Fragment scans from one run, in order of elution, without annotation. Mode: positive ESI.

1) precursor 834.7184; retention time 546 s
M/Z RA
88.1151 3
102.1277 6
133.1017 1
179.1466 2
184.0657 2
184.0863 1
277.2183 9
309.2441 2
337.2876 2
341.0147 2
355.0688 4
369.3539 3
427.3745 11
429.0763 2
521.4512 3
523.4689 23
533.4183 4
535.4366 2
537.4440 4
537.4806 1
547.4504 1
549.4898 2
561.4471 34
561.5054 2
563.4594 1
577.5009 2
577.5314 2
579.5496 3
589.4880 26
601.5168 3
603.5443 2
774.5206 2
774.5599 3
799.7009 4
817.6867 100
834.7150 99

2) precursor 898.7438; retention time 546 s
M/Z RA
184.0692 8
277.2162 7
285.2197 3
325.2699 1
369.3586 9
537.4953 8
561.4921 11
563.5075 11
577.5101 7
579.5139 5
585.4800 4
587.5073 7
587.5376 2
597.4831 2
599.4953 4
599.5151 3
601.4560 4
601.4781 13
602.5166 2
611.4633 2
613.4542 2
613.4912 10
621.4815 7
625.4692 7
811.6187 3
863.7128 29
880.6633 8
880.7177 2
880.7386 1
881.6742 13
881.7320 75
893.6815 2
893.7089 19
893.7411 11
893.7571 6
898.7435 100

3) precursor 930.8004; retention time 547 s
M/Z RA
88.1153 4
293.2116 12
313.2739 2
339.2879 3
451.3462 2
517.3900 2
531.4160 3
575.5021 5
577.5169 30
602.5220 2
603.5321 50
605.4814 3
605.5407 3
613.4845 5
615.5040 2
629.4760 41
631.4926 100
633.5082 25
639.4959 6
657.5042 5
657.5325 2
813.6484 2
877.7310 5
895.7380 23
912.7634 2
913.7482 25
927.7714 2

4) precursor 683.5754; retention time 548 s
M/Z RA
133.1022 6
135.1198 4
147.1147 6
161.1313 13
162.1388 3
175.1540 7
193.1956 7
215.1818 5
229.2047 7
257.2302 8
260.2411 4
267.2206 3
283.2461 3
301.2086 3
367.3371 61
368.3385 100
369.3506 77
370.3543 94
371.3559 13
371.3717 5
372.3547 11
381.3471 30
383.3642 20
384.3225 6
385.3506 9
386.3403 5
413.2569 4
563.2921 6
623.3058 6
623.3287 12
648.5647 28
648.5881 12
665.5948 19
666.4863 16
666.5989 10
683.5674 63

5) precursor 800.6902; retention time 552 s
M/Z RA
88.1133 19
111.0908 1
149.0237 4
150.0282 1
167.0330 2
168.0320 1
184.0757 1
261.1493 2
279.1529 1
280.1560 2
280.1689 1
369.3456 1
391.2836 5
391.3023 1
392.2864 13
393.2367 1
393.2881 6
481.4295 1
696.5960 1
783.5552 1
800.6904 100

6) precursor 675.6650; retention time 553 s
M/Z RA
360.3523 23
640.6276 100
658.6439 2
675.6627 12

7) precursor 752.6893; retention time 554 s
M/Z RA
88.1133 31
365.1539 3
366.1499 1
367.3362 1
369.3539 2
371.3537 1
383.1662 2
384.1651 1
397.3882 1
734.6537 1
752.6868 100

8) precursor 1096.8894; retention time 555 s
M/Z RA
149.0233 1
161.1318 1
243.2104 1
303.2321 8
367.3358 9
369.3519 100
391.2846 10
671.5743 52
688.6024 2
706.6120 39
1096.8854 26

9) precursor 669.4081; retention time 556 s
M/Z RA
147.1171 3
149.1268 6
173.1307 3
175.1375 2
229.1952 11
243.2071 8
279.0918 4
287.2544 9
301.2149 9
365.3252 2
369.3519 100
381.2861 10

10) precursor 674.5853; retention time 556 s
M/Z RA
359.3447 17
369.3518 2
370.3531 5
371.3580 7
372.3588 3
639.6205 100
657.6287 3
674.5808 12

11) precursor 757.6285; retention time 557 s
M/Z RA
69.0459 12
100.1141 8
337.2417 17
338.2510 24
355.2577 18
356.2616 9
360.3489 18
361.3527 7
369.3488 2
415.2965 3
416.3076 11
641.6236 42
696.5912 10
697.5827 100
715.6107 15
739.6008 12

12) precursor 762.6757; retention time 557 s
M/Z RA
59.0639 2
74.0980 8
88.1143 1
102.1283 4
184.0742 5
343.2561 1
369.3492 1
465.3981 1
491.4244 1
573.4912 1
601.5280 1
671.5903 1
680.6157 19
702.5836 2
744.6428 1
745.6118 1
760.2134 2
760.3243 1
762.6658 100

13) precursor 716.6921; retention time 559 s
M/Z RA
59.0633 21
59.0845 1
88.1146 2
135.1148 1
161.1352 1
317.2114 2
319.2172 1
319.2362 1
331.2167 1
331.2346 1
356.9761 1
369.3517 3
369.3722 1
381.3535 5
381.3787 1
383.3712 7
397.3703 1
399.3853 1
441.3069 1
621.3116 1
627.2791 2
699.5106 1
699.5699 7
699.6012 6
716.6943 100

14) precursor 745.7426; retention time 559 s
M/Z RA
59.0632 10
88.1133 67
328.2386 2
369.3622 1
370.3620 2
383.3676 9
384.3706 10
641.6329 1
641.6460 1
687.5717 11
710.5928 3
727.6132 1
743.3403 1
745.7427 100

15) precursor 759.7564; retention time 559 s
M/Z RA
59.0642 4
69.0462 4
71.0614 4
102.1290 83
184.0733 71
185.0756 13
219.1806 3
337.2413 14
369.3485 7
497.3268 5
696.5775 14
696.6107 3
698.6221 5
699.5699 5
741.6178 5
742.5286 4
757.1370 3
759.7598 100

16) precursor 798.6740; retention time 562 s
M/Z RA
88.1130 5
113.1341 2
149.0235 17
167.0338 6
261.1488 4
279.1598 9
369.3522 2
391.2841 100
408.3094 3
713.5825 2
736.5756 1
798.6729 51

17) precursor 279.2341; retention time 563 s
M/Z RA
54.9880 2
56.9677 1
71.9536 1
88.1129 11
98.9761 100
116.9856 7
121.0296 2
149.0231 43
158.0168 1
158.9961 63
159.0325 33
173.0510 3
177.0070 15
177.0430 10
183.0358 1
201.0462 28
205.0861 4
218.9324 1
219.0170 7
219.0548 20
219.0911 6
237.0647 4
279.2308 2

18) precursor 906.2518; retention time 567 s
M/Z RA
149.0417 1
221.0797 1
221.0884 2
281.0576 6
285.2181 1
341.0211 4
355.0670 11
355.0871 1
429.0891 17
577.1225 1
577.5127 5
578.5236 2
587.5014 1
588.5017 3
592.5438 10
600.5012 10
603.5292 3
605.4559 3
614.5258 3
615.5164 1
623.5027 2
623.5292 1
651.1482 1
829.4389 2
867.6920 2
867.7211 3
870.7550 16
870.7798 4
906.2609 100

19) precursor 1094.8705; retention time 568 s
M/Z RA
301.2178 3
319.2270 42
369.3524 51
391.2902 1
687.5717 100
704.5977 20
1094.8804 20

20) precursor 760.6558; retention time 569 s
M/Z RA
74.0978 8
97.0769 1
184.0737 12
281.0520 1
319.2224 1
369.3486 3
370.3678 3
397.3761 4
398.3801 3
399.3865 7
687.3847 3
702.5685 1
760.6539 100

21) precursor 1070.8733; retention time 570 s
M/Z RA
277.2153 7
295.2264 39
369.3511 55
663.4527 2
663.5693 100
680.5944 12
1070.8688 21

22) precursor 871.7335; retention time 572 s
M/Z RA
161.1241 1
200.1290 1
259.2373 1
277.2170 8
313.2691 1
339.2877 1
369.3459 1
370.3556 2
379.1475 2
577.5130 13
577.5406 2
579.5563 1
589.4802 14
591.4913 8
615.4951 31
617.5192 2
643.5303 2
709.5307 2
789.6111 2
854.7012 1
854.7693 8
871.7311 100

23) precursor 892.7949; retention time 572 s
M/Z RA
230.2489 3
243.2117 3
261.2166 3
313.2737 2
369.3516 5
527.4888 2
573.4849 13
575.5031 14
577.5179 24
578.5251 7
579.5295 12
589.4801 3
591.4883 3
591.5109 2
592.5015 7
593.3739 2
593.5008 8
594.5110 2
595.5076 2
597.4933 2
601.5164 29
603.5333 9
605.5402 2
617.5157 4
618.5149 7
619.5192 9
827.6598 5
833.6307 2
839.7414 6
845.6688 3
857.7532 79
874.7814 3
875.7027 3
875.7155 2
875.7531 11
892.7850 100

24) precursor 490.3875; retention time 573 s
M/Z RA
100.1123 57
287.1732 15
371.2417 100
455.4301 5
490.3811 44
490.3947 47

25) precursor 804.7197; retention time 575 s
M/Z RA
88.1124 16
100.1138 1
102.1268 1
116.1446 1
161.1335 1
184.0697 1
369.3442 5
413.2660 21
414.2679 23
478.3893 1
505.3765 1
505.4129 1
621.4791 1
719.5103 1
739.6053 3
744.5646 2
744.6188 1
787.6346 1
787.6742 1
804.7126 100

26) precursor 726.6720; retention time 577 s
M/Z RA
59.0675 1
88.1134 14
204.1775 2
336.1281 2
343.2226 2
358.2014 1
369.3506 6
370.3556 1
383.3315 3
397.3834 1
398.3875 8
399.3918 3
453.3949 7
467.4159 10
481.4280 10
495.4266 5
509.4510 7
523.4627 2
537.4979 3
551.5042 3
565.5310 2
685.4559 2
691.6550 6
709.5997 10
726.6627 100

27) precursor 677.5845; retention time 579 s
M/Z RA
135.1153 3
147.1178 4
149.1318 2
151.1482 2
161.1284 5
175.1474 2
189.1630 4
203.1755 4
215.1822 2
243.2115 3
271.2410 2
277.2184 18
295.2278 38
301.2922 2
369.3507 4
383.3672 100
383.3962 2
579.5387 3
677.5809 54

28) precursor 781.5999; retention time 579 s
M/Z RA
59.0626 9
88.1148 2
184.0695 1
223.0440 1
224.0426 4
239.0301 1
369.3522 4
370.3584 2
475.3336 3
476.3260 5
493.3480 1
580.5363 1
722.4932 2
728.6309 2
734.5938 1
746.6244 21
763.6392 1
764.6256 3
764.6464 1
764.6571 2
781.6066 100

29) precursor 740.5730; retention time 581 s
M/Z RA
135.1185 2
147.1183 2
149.1303 1
161.1302 2
175.1474 1
203.1767 2
215.1799 1
233.2281 2
243.2130 3
257.2262 2
259.2420 1
287.2728 2
301.2154 2
319.2261 1
355.2039 1
369.3517 100
370.3508 1
467.4024 2
481.4263 3
495.4408 2
509.4526 3
523.4780 1
669.5691 1
694.5625 19
723.5493 3
740.5757 62

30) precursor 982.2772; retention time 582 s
M/Z RA
221.0843 1
225.0429 1
281.0496 3
282.0527 2
283.0473 1
291.2332 5
292.2346 3
295.1055 1
341.0194 1
342.0181 1
343.0069 1
347.2565 1
348.2648 1
355.0681 3
356.0733 1
357.0660 2
371.1086 1
415.0417 1
429.0879 4
430.0908 3
431.0874 4
503.1104 2
504.1089 3
505.1051 3
655.4873 2
655.5203 1
656.5003 5
657.5002 2
657.5206 1
946.7208 1
963.7166 1
964.7291 40
965.2303 1
965.2661 1
965.7333 38
982.2724 100

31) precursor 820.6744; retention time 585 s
M/Z RA
59.0632 4
88.1135 13
102.1294 6
221.0468 11
237.0429 12
255.0508 3
369.3537 32
371.3666 7
429.2412 11
430.2482 8
435.3450 3
461.3011 3
473.3297 13
479.3010 9
491.3303 10
491.3518 5
507.3407 3
533.8636 3
546.4493 3
547.4644 4
548.4637 3
549.4842 11
631.5543 4
738.5673 4
743.6184 74
743.6664 4
761.6054 6
761.6329 9
762.5780 13
785.6536 26
802.6884 7
803.4359 5
803.5752 8
803.6810 100
803.7399 3
803.7574 5

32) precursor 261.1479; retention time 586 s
M/Z RA
54.9872 3
57.0576 3
59.0632 6
98.9753 100
99.9787 14
100.9544 2
116.9930 4
140.0014 40
140.9666 5
141.0022 33
158.9957 33
159.0358 19
159.0486 3
159.9660 10
159.9997 19
160.0366 8
177.0395 4
200.0230 11
200.9232 8
201.0213 8
201.0713 3
220.0585 18
261.1460 10

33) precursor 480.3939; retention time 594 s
M/Z RA
88.1130 100
89.1152 33
90.1195 4
102.1283 4
133.0676 1
223.0635 2
281.0452 3
299.0731 4
372.9668 3
392.2917 2
417.3703 1
445.3721 3
463.3799 8
480.3965 73

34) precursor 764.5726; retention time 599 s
M/Z RA
88.1162 1
102.1292 14
184.0785 2
369.3519 4
369.3734 1
370.3613 2
521.4468 1
579.5303 2
579.5433 3
617.2849 1
687.6224 3
711.7440 5
747.5947 2
747.6710 2
764.5770 100

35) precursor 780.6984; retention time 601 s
M/Z RA
88.1125 2
237.0540 1
239.0367 1
271.2281 1
285.2438 2
299.2593 1
367.2794 1
480.2905 1
481.4218 4
493.3381 4
493.4210 3
495.4320 3
507.4366 21
509.3303 2
509.4602 18
521.4569 9
523.4699 15
535.4688 20
535.5165 2
537.4852 3
537.5131 2
549.4839 6
551.4930 4
551.5145 3
563.4963 6
597.4777 1
605.5535 1
721.4769 2
721.5129 1
727.5989 1
745.6136 10
762.7638 1
763.6138 3
763.6352 2
763.6524 3
780.7062 100

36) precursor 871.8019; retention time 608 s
M/Z RA
203.1793 4
243.2102 3
261.2208 6
269.2261 5
287.2368 8
288.2393 4
311.2586 4
313.2742 9
314.2770 5
337.2747 3
524.4687 4
548.4750 3
549.4871 61
550.4905 100
552.5062 3
571.4710 10
572.4753 20
573.4872 26
574.4898 52
575.5024 40
576.5059 82
577.5176 12
578.5215 25
597.4867 40
598.4904 94
599.5027 12
600.5054 28
602.5223 4
604.5374 4
625.5217 4
626.5219 10
836.7197 12
854.7291 95
868.9530 8

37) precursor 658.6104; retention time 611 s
M/Z RA
109.1078 2
119.0862 1
147.1173 3
159.1123 5
159.1236 3
173.1326 2
179.1792 1
205.1960 2
213.1643 2
213.1759 1
227.1792 2
241.1942 2
247.2402 4
255.2108 4
257.2292 3
259.2360 1
273.2198 4
299.0073 2
309.0479 1
325.2933 4
366.1952 1
367.3354 100
385.3462 67
385.3821 2
593.3466 1
593.3741 5
622.2802 3
623.5654 2
641.4389 6
658.6141 98

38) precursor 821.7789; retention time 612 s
M/Z RA
263.2328 2
313.2709 2
521.4557 7
522.4601 13
523.4717 38
524.4753 71
547.4709 52
548.4752 100
549.4862 30
550.4912 60
551.5053 3
552.5091 6
575.5027 35
576.5053 85
577.5169 3
578.5221 8
604.5382 3
786.7097 2
804.7139 6
819.0930 2

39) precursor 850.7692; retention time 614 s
M/Z RA
59.0633 1
295.0754 1
547.3440 2
549.4792 2
550.4745 1
550.4939 3
551.4973 6
552.4945 7
553.5034 5
553.5253 1
554.5203 2
565.3604 2
574.4647 1
574.4927 3
575.4935 6
576.4989 14
577.5037 12
578.5164 9
579.5220 7
581.5217 1
603.5180 1
604.5316 2
605.5291 1
763.5809 2
799.5887 1
799.6274 3
799.6552 1
803.6186 1
815.6192 1
815.6645 12
817.6318 4
817.6669 2
833.6696 7
833.7257 2
833.7690 1
850.7637 100

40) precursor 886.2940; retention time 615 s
M/Z RA
538.4852 1
551.4996 1
552.4949 1
561.5045 1
563.4992 2
564.5024 4
565.5096 2
575.4918 1
576.4963 1
577.5211 1
580.8316 5
581.8366 54
582.8373 4
585.4854 1
586.4833 1
587.5005 2
588.5076 2
589.5154 1
590.5239 1
598.4960 1
599.4899 1
600.5147 2
601.5070 1
602.5492 1
611.5207 1
612.5092 2
612.8765 2
613.8901 26
614.8986 2
626.5208 1
867.8267 1
868.7413 2
868.7652 2
869.7537 1
886.2934 100

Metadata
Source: Rattus norvegicus
Study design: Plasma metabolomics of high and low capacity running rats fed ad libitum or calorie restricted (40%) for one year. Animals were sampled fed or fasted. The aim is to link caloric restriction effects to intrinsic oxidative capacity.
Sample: time: 52 weeks of diet; material: plasma; feeding state: Fed; genotype: low capacity runner; treatment: ad libitum feeding; method: reversed phase LC-QTOF
Study: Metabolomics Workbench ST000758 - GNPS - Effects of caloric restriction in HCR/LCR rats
